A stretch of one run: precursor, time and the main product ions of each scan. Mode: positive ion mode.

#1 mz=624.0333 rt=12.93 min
strong (>30%): 622.0279
medium (5-30%): 393.9703 475.9972 477.9907 540.0065 558.0082 624.0376
weak (<5%): 331.9556 413.9759 415.9773

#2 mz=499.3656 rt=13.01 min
strong (>30%): 132.0963 153.9901 184.8903 185.0368 189.0152 190.0043 199.0694 216.9693 224.1336 239.0018 246.9305 249.2566 254.9184 266.9521 279.0474 343.1866 363.1473 379.0684 415.2136 474.2534 487.2059 497.2988

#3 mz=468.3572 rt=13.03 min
strong (>30%): 186.0604 468.3591
medium (5-30%): 109.0705 109.1038 141.0196 162.0909 165.0896 166.0962 172.9943 173.0562 182.0960 211.0173 252.9925 300.9860 305.2691 306.2775 356.0910 367.7911 403.2273 426.2670 450.8327 466.5411

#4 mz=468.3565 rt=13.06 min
strong (>30%): 186.0669 468.3540
medium (5-30%): 166.0885 167.0763 172.1214 175.9868 185.0235 187.0732 190.9072 197.0865 205.1253 208.0108 251.1590 252.0766 299.1886 305.2775 325.0327 328.2408 343.1939 386.2114 428.1694 466.5284

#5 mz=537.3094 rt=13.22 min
strong (>30%): 537.3074
medium (5-30%): 101.0707 131.0340 145.0683 153.0519 170.0623 179.0192 190.0210 225.8244 227.0029 233.1687 237.1343 308.1147 325.6567 330.0152 349.1413 374.2198 383.1473 395.0786 413.2116 523.2709 535.3362

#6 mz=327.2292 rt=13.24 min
strong (>30%): 327.2298
medium (5-30%): 95.0843 115.9797 117.0675 124.0820 135.1165 137.0960 143.9739 153.0028 164.1471 165.1160 185.1453 186.2136 187.2205 194.8816 202.0991 215.8896 227.0299 235.8841 256.2625 283.1303 325.2137

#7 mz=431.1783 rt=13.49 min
strong (>30%): 191.1062 431.1756
medium (5-30%): 151.0765 152.0780 158.9682 164.0788 165.0938 175.0787 181.1077 189.0972 192.1124 205.1255 215.8877 245.1410 264.7551 265.2113 286.2124 296.8041 391.2690 415.1508 416.1467 421.2468

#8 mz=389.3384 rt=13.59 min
strong (>30%): 149.0220
medium (5-30%): 101.9820 108.0434 136.0159 147.1201 150.0301 151.1472 168.0876 183.1088 184.8823 248.2381 251.1340 279.1441 280.1646 280.9337 302.9690 327.2262 327.2622 330.8680 342.3238 345.1727 387.2222

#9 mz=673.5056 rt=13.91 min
strong (>30%): 319.2250 673.5009
medium (5-30%): 129.0531 136.0345 195.0243 207.2206 235.1004 304.7990 319.3070 319.8080 330.3262 339.2074 356.2494 359.0952 377.2719 405.2384 409.2256 424.0506 446.6902 471.2337 621.4738 671.4846

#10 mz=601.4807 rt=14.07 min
strong (>30%): 601.4816
medium (5-30%): 104.9911 175.1287 264.0800 271.3227 283.1810 293.2062 321.2403 322.2400 327.1909 327.2305 327.9608 358.2484 372.1662 373.2430 391.9840 411.0495 423.9323 534.3428 556.6633 563.1730 599.4530

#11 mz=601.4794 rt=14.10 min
strong (>30%): 319.2245 599.4612
medium (5-30%): 134.0113 137.8327 156.8055 162.9073 228.1368 319.2658 320.2279 321.2395 327.9464 416.2809 601.4804
weak (<5%): 155.0977 169.9797 264.1736 331.0205 342.7718 343.1215 346.2029 354.1891 386.1811

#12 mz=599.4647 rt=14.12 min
strong (>30%): 319.2246 599.4677
medium (5-30%): 320.2279 321.2494 383.0662 597.3752
weak (<5%): 123.9316 142.9361 158.9609 179.1552 190.8937 199.1347 213.0179 245.1102 278.9121 300.8385 322.2299 327.1980 457.3187 567.3126 589.4741 597.4318

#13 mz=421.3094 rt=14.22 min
strong (>30%): 421.3091
medium (5-30%): 116.9816 136.0832 142.0605 151.8446 153.0557 174.9839 187.0273 189.0059 192.0819 201.0215 213.0178 250.9012 259.1351 277.1488 359.9771 365.0371 365.2494 366.2535 381.2436 416.8527 419.2637

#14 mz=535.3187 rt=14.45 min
strong (>30%): 85.1008 168.0469 171.0311 197.0759 208.8821 233.0025 255.0655 274.9794 291.8068 299.2688 305.8449 318.7931 334.7997 336.8040 363.7950 397.2599 408.7946 413.8273 426.8044 427.8091 489.3252 533.2994

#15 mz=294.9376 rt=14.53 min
strong (>30%): 115.9653 117.9609 119.9549 229.9539
medium (5-30%): 46.0325 98.9642 105.1054 116.9717 118.0388 118.9661 138.0898 143.9697 164.7931 167.9563 185.9718 209.8736 231.9557 247.9665 249.9691 257.1558 293.1736 293.2210

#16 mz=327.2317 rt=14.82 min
strong (>30%): 327.2338
medium (5-30%): 98.9603 115.9671 192.8756 194.8700 204.8935 212.8783 220.8765 228.9042 230.8602 232.8578 233.9010 234.8938 236.9034 238.8808 240.8790 243.8891 251.9096 261.8932 262.8951 263.0436 325.2203

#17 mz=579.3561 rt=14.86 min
strong (>30%): 579.3534
medium (5-30%): 141.0516 142.9394 144.0800 155.0639 164.9264 175.0403 183.0968 243.0777 248.0741 281.1126 307.1375 373.2544 384.2601 389.2324 420.4508 445.2450 451.4700 533.3448 576.4064 576.5197 577.3357

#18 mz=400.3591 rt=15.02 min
strong (>30%): 400.3595
medium (5-30%): 115.9687 116.0854 119.8569 127.1506 159.0822 165.0004 180.0727 200.0093 214.1260 217.0592 231.1595 236.1363 300.1475 302.1346 309.1788 331.9489 343.2277 354.1463 361.0023 393.1915 398.3467

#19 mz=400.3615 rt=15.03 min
strong (>30%): 400.3616
medium (5-30%): 100.0768 137.0971 160.9606 172.1308 172.9900 173.0105 192.0116 202.0159 225.1515 241.0737 244.1792 246.1275 264.0493 284.2596 285.2000 309.1754 309.1980 311.1919 343.2636 381.2841 384.3178

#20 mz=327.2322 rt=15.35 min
strong (>30%): 233.9025 327.2289
medium (5-30%): 115.9631 117.9612 141.9241 180.7803 183.0996 186.2211 210.8848 215.8893 218.8876 220.8710 222.8701 230.8991 231.8734 235.8979 238.8786 243.8847 245.8920 261.9001 262.9008 325.2167

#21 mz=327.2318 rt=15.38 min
strong (>30%): 243.8865 327.2335
medium (5-30%): 117.9590 126.9715 131.0762 167.1807 192.0173 210.8870 215.8927 217.8783 220.8750 228.8909 230.8600 230.8859 233.9067 235.9025 236.8872 238.8807 245.8858 263.8950 294.8068 325.2123

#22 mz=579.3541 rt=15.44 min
strong (>30%): 579.3513
medium (5-30%): 100.9540 142.9351 176.0179 183.0597 211.0805 231.1330 253.0430 253.1505 254.9628 325.1978 327.2589 343.2446 371.9318 395.1779 409.1653 445.2002 485.2440 493.2453 496.7973 522.1996 577.6002

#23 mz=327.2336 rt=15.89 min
strong (>30%): 222.8704 233.9026 261.8973 325.2130 327.2304
medium (5-30%): 115.9659 116.9716 192.8771 210.8869 215.8908 216.8893 220.8663 221.8656 228.8897 230.8680 234.9053 235.8906 238.8823 240.8773 243.8880 245.8839 256.8947

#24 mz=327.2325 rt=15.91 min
strong (>30%): 220.8743 243.8859 327.2316
medium (5-30%): 98.9588 115.9661 116.9743 192.8780 212.8800 215.8891 216.8924 222.8573 228.8953 230.8716 233.8974 234.8979 235.8984 245.8857 251.9117 263.8928 269.2404 283.2308 325.2144

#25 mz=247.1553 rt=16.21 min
strong (>30%): 124.0810 148.0804
medium (5-30%): 107.0555 125.0843 149.0849 165.1065
weak (<5%): 108.0558 166.1064 189.1002

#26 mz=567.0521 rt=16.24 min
strong (>30%): 133.0802 144.0723 158.9610 166.0827 177.1066 226.9447
medium (5-30%): 168.1061 184.8789 188.0974 192.0878 199.0901 254.1361 287.1403 294.9263 406.2085 481.2435 507.2585 516.7697 537.2792 538.2759 551.2627 559.2886

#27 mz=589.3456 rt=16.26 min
strong (>30%): 102.0679 133.0862 144.0797 146.0971 166.0923 177.1135 188.1046 210.1167 221.1401 232.1329 375.2001
medium (5-30%): 149.0849 191.7697 249.9118 254.1489 265.1563 279.8132 353.1918 419.2223 427.7206 435.2308 437.2440

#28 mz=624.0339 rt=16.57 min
strong (>30%): 622.0286
medium (5-30%): 477.9908 540.0073 558.0186
weak (<5%): 393.9734 455.9891 475.9913 624.0355

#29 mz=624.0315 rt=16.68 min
strong (>30%): 622.0296
medium (5-30%): 477.9900 540.0057
weak (<5%): 393.9726 413.9728 415.9703 455.9874 475.9979 558.0193

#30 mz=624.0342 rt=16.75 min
strong (>30%): 622.0288
medium (5-30%): 477.9860 540.0070
weak (<5%): 393.9684 413.9733 455.9893 475.9926 541.0073 558.0117 624.0328

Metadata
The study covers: Homo sapiens, Rattus norvegicus
Mass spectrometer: maXis
Preparation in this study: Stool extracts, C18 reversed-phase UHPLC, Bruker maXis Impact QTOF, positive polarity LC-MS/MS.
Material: stool
Method: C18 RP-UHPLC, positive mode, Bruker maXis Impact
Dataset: Global Stool Dataset - C18-LC-MS/MS Positive polarity
Accession: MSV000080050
